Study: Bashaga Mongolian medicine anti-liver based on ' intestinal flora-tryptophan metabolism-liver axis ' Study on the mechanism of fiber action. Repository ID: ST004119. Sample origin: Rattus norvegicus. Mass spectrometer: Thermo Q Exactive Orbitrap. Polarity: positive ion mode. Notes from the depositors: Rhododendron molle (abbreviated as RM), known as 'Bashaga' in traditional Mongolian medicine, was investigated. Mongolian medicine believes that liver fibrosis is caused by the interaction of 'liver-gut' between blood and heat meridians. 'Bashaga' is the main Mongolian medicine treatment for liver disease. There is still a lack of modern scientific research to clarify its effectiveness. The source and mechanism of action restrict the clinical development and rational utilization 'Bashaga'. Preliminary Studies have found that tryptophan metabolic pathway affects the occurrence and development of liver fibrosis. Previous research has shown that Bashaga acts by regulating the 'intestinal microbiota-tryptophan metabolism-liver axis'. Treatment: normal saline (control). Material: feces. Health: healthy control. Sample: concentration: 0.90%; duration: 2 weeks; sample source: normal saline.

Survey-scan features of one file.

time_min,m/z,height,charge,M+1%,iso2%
9.53,336.3262,4.0e5,-,-,-
9.53,783.5758,2.3e5,-,-,-
9.53,638.0728,1.7e5,-,-,-
9.53,636.4215,1.7e5,-,-,-
9.53,229.2721,1.5e5,-,-,-
9.53,514.3219,1.3e5,-,-,-
9.56,425.3419,2.2e6,1,24,-
9.56,393.3519,1.5e6,1,32,-
9.56,614.4476,1.3e6,1,40,-
9.56,307.2271,8.6e5,-,-,-
9.56,132.0353,4.6e5,-,-,-
9.56,475.7874,1.9e5,-,-,-
9.60,569.3841,2.2e6,1,35,-
9.60,429.3193,1.7e6,-,-,-
9.60,441.2981,1.5e6,-,-,-
9.60,437.3629,1.4e6,-,-,-
9.60,473.3456,1.1e6,-,-,-
9.60,439.3212,6.6e5,-,-,-
9.60,401.3418,6.1e5,-,-,-
9.60,389.3054,4.5e5,-,-,-
9.60,419.3523,4.4e5,-,-,-
9.60,519.3064,4.2e5,-,-,-
9.60,413.3417,3.9e5,-,-,-
9.60,901.5885,3.5e5,-,-,-
9.60,703.7943,3.0e5,3,90,-
9.60,923.6012,2.1e5,-,-,-
9.60,558.3849,1.6e5,-,-,-
9.60,716.4432,1.5e5,-,-,-
9.63,319.2845,2.1e6,-,-,-
9.63,497.3243,1.8e6,-,-,-
9.63,281.2478,1.8e6,-,-,-
9.63,363.3109,1.7e6,-,-,-
9.63,341.2666,1.6e6,-,-,-
9.63,495.3087,1.4e6,-,-,-
9.63,385.2926,1.4e6,-,-,-
9.63,206.1061,1.3e6,-,-,-
9.63,382.2443,1.2e6,-,-,-
9.63,265.2528,1.1e6,-,-,-
9.63,118.0656,1.1e6,-,-,-
9.63,380.3372,1.1e6,-,-,-
9.63,461.2881,1.0e6,2,60,-
9.63,225.6190,9.9e5,-,-,-
9.63,161.1327,9.7e5,-,-,-
9.63,175.1485,8.9e5,-,-,-
9.63,455.3149,7.7e5,-,-,-
9.63,163.1484,7.2e5,-,-,-
9.63,297.2410,6.2e5,-,-,-
9.63,135.1171,6.1e5,-,-,-
9.63,121.1016,5.2e5,-,-,-
9.63,415.3210,4.9e5,-,-,-
9.63,133.1015,4.6e5,-,-,-
9.63,174.9570,4.6e5,-,-,-
9.63,879.5759,4.4e5,2,89,-
9.63,109.1017,4.3e5,-,-,-
9.63,215.9837,4.0e5,-,-,-
9.63,693.4928,4.0e5,-,-,-
9.63,123.1172,3.9e5,-,-,-
9.63,575.3765,3.8e5,-,-,-
9.63,609.0570,2.3e5,-,-,-
9.63,283.2634,2.3e5,-,-,-
9.63,282.2794,2.2e5,-,-,-
9.67,379.2848,2.0e6,-,-,-
9.67,322.2744,1.6e6,-,-,-
9.67,525.3403,1.0e6,-,-,-
9.67,303.2321,9.0e5,-,-,-
9.67,674.4446,5.7e5,-,-,-
9.67,371.2949,4.7e5,-,-,-
9.67,636.7565,2.1e5,-,-,-
9.70,835.5502,6.7e5,2,77,-
9.70,335.2586,6.4e5,-,-,-
9.70,531.3499,5.6e5,-,-,-
9.70,838.0258,4.1e5,-,-,-
9.70,200.2503,3.8e5,-,-,-
9.70,689.1194,3.4e5,3,108,-
9.70,860.0413,3.3e5,2,72,-
9.70,863.5279,3.3e5,-,-,-
9.74,245.1903,2.1e6,-,-,-
9.74,219.1746,2.0e6,-,-,-
9.74,381.3156,2.0e6,-,-,-
9.74,409.3472,1.5e6,-,-,-
9.74,207.1747,1.3e6,-,-,-
9.74,457.3680,1.2e6,-,-,-
9.74,915.0986,1.1e6,2,75,-
9.74,203.1798,1.0e6,-,-,-
9.74,791.5231,8.1e5,2,83,-
9.74,189.1641,7.7e5,-,-,-
9.74,149.1328,7.0e5,-,-,-
9.74,395.2951,6.5e5,-,-,-
9.74,857.5631,6.0e5,2,87,-
9.74,833.4794,5.9e5,1,51,-
9.74,661.7554,5.9e5,3,87,-
9.74,561.3792,5.6e5,-,-,-
9.74,816.0154,5.4e5,2,102,-
9.74,794.0017,5.3e5,2,104,-
9.74,187.1486,4.8e5,-,-,-
9.74,405.3003,4.5e5,-,-,-
9.74,749.9754,4.2e5,2,79,-
9.74,205.1590,4.2e5,-,-,-
9.74,147.1171,4.1e5,-,-,-
9.74,119.0860,3.4e5,-,-,-
9.74,484.2757,2.4e5,-,-,-
9.78,335.1517,2.0e6,-,-,-
9.78,417.2438,1.9e6,2,43,-
9.78,663.4811,1.4e6,1,42,-
9.78,441.3366,1.2e6,-,-,-
9.78,487.3249,1.1e6,-,-,-
9.78,357.2791,9.5e5,-,-,-
9.78,813.5365,7.4e5,2,84,-
9.78,747.4971,7.0e5,2,86,-
9.78,958.6236,4.1e5,2,120,-
9.78,691.1065,3.1e5,-,-,-
9.78,395.3315,3.0e5,-,-,-
9.78,772.4903,2.8e5,-,-,-
9.81,423.2897,1.7e6,-,-,-
9.81,381.3520,9.9e5,1,25,-
9.81,463.2802,8.2e5,-,-,-
9.81,936.6108,8.2e5,2,104,-
9.81,769.5101,7.3e5,2,84,-
9.81,771.9886,6.4e5,-,-,-
9.81,442.3028,6.4e5,-,-,-
9.81,538.5197,6.3e5,-,-,-
9.81,676.0960,6.3e5,3,82,-
9.81,831.4986,6.3e5,-,-,-
9.81,874.0512,6.2e5,-,-,-
9.81,917.0744,5.9e5,1,65,-
9.81,659.7691,5.8e5,3,88,-
9.81,897.5369,5.5e5,2,70,-
9.81,373.3106,5.4e5,-,-,-
9.81,875.5249,5.3e5,2,75,-
9.81,539.3668,5.2e5,-,-,-
9.81,674.7783,5.1e5,-,-,-
9.81,939.0872,4.7e5,2,140,-
9.81,725.9862,4.6e5,-,-,-
9.81,495.3440,3.9e5,-,-,-
9.81,631.4549,3.8e5,-,-,-
9.81,368.4254,3.0e5,-,-,-
9.81,485.3246,3.0e5,-,-,-
9.81,703.9732,2.9e5,-,-,-
9.81,728.4636,2.7e5,-,-,-
9.81,648.3965,2.6e5,-,-,-
9.81,961.6012,2.5e5,-,-,-
9.81,706.4505,2.5e5,-,-,-
9.81,980.6362,2.4e5,2,142,-
9.81,675.1124,2.2e5,-,-,-
9.85,247.1325,1.7e6,-,-,-
9.85,427.3035,1.4e6,-,-,-
9.85,895.5629,1.0e6,-,-,-
9.85,179.1433,7.7e5,-,-,-
9.85,632.0695,6.2e5,3,103,-
9.85,385.3467,5.9e5,-,-,-
9.85,517.3528,5.7e5,-,-,-
9.85,387.3107,5.4e5,-,-,-
9.85,896.0654,4.7e5,-,-,-
9.85,352.3212,4.6e5,-,-,-
9.85,519.8319,4.5e5,-,-,-
9.85,618.0640,4.5e5,-,-,-
9.85,919.5523,3.8e5,-,-,-
9.85,661.4217,3.6e5,-,-,-
9.88,165.0913,7.7e5,-,-,-
9.88,645.0938,6.7e5,3,112,-
9.88,615.7430,5.2e5,3,88,-
9.88,130.1639,4.5e5,-,-,-
9.88,603.3875,3.8e5,-,-,-
9.88,660.4378,3.4e5,-,-,-
9.92,291.2321,2.1e6,-,-,-
9.92,914.5975,1.4e6,-,-,-
9.92,112.5191,8.5e5,-,-,-
9.92,259.2060,7.2e5,-,-,-
9.92,617.3942,7.2e5,3,74,-
9.92,630.4185,7.0e5,3,110,-
9.92,646.7453,6.9e5,3,93,-
9.92,917.5765,6.5e5,-,-,-
9.92,601.0675,4.7e5,3,98,-
9.92,399.3261,4.2e5,-,-,-
9.92,725.4843,4.1e5,-,-,-
9.92,634.0559,3.4e5,-,-,-
9.92,556.4059,2.3e5,-,-,-
9.92,151.1120,2.1e5,-,-,-
9.95,892.5839,1.5e6,2,93,-
9.95,399.2721,1.4e6,-,-,-
9.95,423.3263,1.1e6,-,-,-
9.95,415.3574,1.0e6,-,-,-
9.95,455.3510,8.9e5,-,-,-
9.95,424.3279,6.8e5,-,-,-
9.95,884.5948,5.7e5,-,-,-
9.95,397.3469,4.9e5,-,-,-
9.95,490.8114,3.3e5,-,-,-
9.95,519.3688,2.0e5,-,-,-
9.99,782.5182,2.3e6,2,88,-
9.99,870.5706,2.0e6,2,94,-
9.99,829.0222,1.7e6,2,90,-
9.99,443.3156,1.6e6,-,-,-
9.99,497.3601,1.3e6,-,-,-
9.99,441.3005,1.3e6,-,-,-
9.99,873.0478,1.3e6,2,103,-
9.99,200.2276,1.3e6,-,-,-
9.99,895.0616,9.0e5,-,-,-
9.99,329.2689,8.3e5,-,-,-
9.99,191.1069,7.9e5,-,-,-
9.99,832.0009,6.9e5,-,-,-
